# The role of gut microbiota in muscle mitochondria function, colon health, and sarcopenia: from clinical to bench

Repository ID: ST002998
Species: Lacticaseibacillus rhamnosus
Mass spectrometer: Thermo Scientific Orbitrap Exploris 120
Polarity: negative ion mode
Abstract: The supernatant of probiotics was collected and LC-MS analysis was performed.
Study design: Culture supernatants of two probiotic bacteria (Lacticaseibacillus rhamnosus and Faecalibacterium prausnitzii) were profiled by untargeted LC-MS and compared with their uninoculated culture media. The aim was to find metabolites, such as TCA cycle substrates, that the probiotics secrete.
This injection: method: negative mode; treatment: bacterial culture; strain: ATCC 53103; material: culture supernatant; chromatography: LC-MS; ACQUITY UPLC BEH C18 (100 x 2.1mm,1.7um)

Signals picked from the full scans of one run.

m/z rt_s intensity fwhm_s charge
229.1 14 2.0e7 3 -
228.1 14 5.5e6 3 -
263.1 14 5.2e6 3 -
187.0 15 2.0e9 2 1
215.1 15 8.9e6 3 -
265.1 15 7.6e6 3 -
397.1 15 5.4e6 3 -
245.1 15 3.9e6 3 -
158.9 15 2.6e6 4 -
259.1 15 2.5e6 3 -
396.1 15 2.2e6 3 -
172.0 15 1.8e6 2 -
186.0 15 5.2e8 3 -
325.2 15 2.3e7 3 1
115.0 15 1.8e7 3 -
339.2 15 1.6e7 3 1
114.0 15 4.5e6 3 -
448.2 15 2.1e6 3 -
311.2 16 2.9e7 3 1
297.1 16 1.3e7 2 1
231.1 16 1.2e7 3 -
230.1 16 2.6e6 4 -
165.0 17 3.1e6 4 -
217.1 17 1.6e7 3 1
127.0 17 9.9e6 3 1
216.1 17 4.3e6 3 -
158.1 18 2.9e7 2 1
203.0 18 4.6e6 3 1
239.1 19 1.6e7 3 1
194.0 19 7.0e6 3 -
144.0 19 5.1e6 2 -
195.1 19 4.8e6 2 -
83.0 19 4.4e6 3 -
182.0 19 3.0e6 2 -
249.0 19 1.7e6 3 -
111.0 19 2.5e7 3 -
121.0 19 7.5e6 3 1
242.1 19 4.9e6 3 1
184.1 19 2.5e6 2 -
278.1 19 2.4e6 3 -
244.1 19 1.9e6 2 -
237.1 19 1.5e6 3 -
281.2 20 9.5e7 3 1
299.3 20 2.4e7 3 -
255.2 20 1.6e7 3 1
297.2 20 8.5e6 3 1
157.1 20 6.8e6 2 -
253.2 20 6.0e6 3 -
295.3 20 3.8e6 3 -
313.2 20 3.6e6 3 1
315.3 20 3.3e6 2 1
293.2 20 2.9e6 3 -
199.2 20 2.8e6 3 -
174.1 20 1.7e6 3 1
147.0 21 2.1e6 4 -
225.1 21 7.3e6 3 1
259.1 22 2.1e7 4 1
221.0 23 1.0e8 5 1
195.0 25 2.6e6 3 -
281.2 25 6.9e7 3 1
413.3 25 1.5e7 3 1
279.2 25 1.5e7 2 1
101.0 25 1.2e7 7 1
124.0 25 5.3e6 3 -
165.0 25 2.4e6 3 -
463.3 25 1.8e6 4 -
267.2 25 1.7e6 3 -
181.1 26 1.8e7 3 1
255.2 26 1.6e7 3 1
387.3 26 6.7e6 3 -
253.2 26 6.2e6 3 1
151.0 26 5.5e6 3 -
411.3 26 5.1e6 2 -
227.2 26 3.5e6 2 -
385.3 26 2.1e6 3 -
107.1 26 1.8e6 4 -
242.1 27 1.7e7 3 1
191.1 27 1.7e7 3 1
199.2 27 1.0e7 3 -
108.0 27 9.3e6 2 -
198.1 27 5.9e6 3 -
156.0 27 5.8e6 3 -
189.0 27 5.4e6 4 -
429.3 27 4.4e6 4 1
262.1 27 2.9e6 2 -
276.1 27 2.8e6 4 1
83.0 27 2.4e6 3 -
150.1 27 2.4e6 3 -
126.0 27 1.9e6 4 -
166.1 27 1.8e6 3 -
177.0 27 1.7e6 4 -
228.1 27 2.4e7 3 1
157.1 27 1.8e7 2 -
297.2 27 1.5e7 3 1
184.1 27 9.0e6 2 1
171.1 27 3.7e6 3 -
136.0 27 3.4e6 3 -
215.1 27 2.8e6 3 -
94.0 27 2.7e6 3 -
289.2 27 2.7e6 3 1
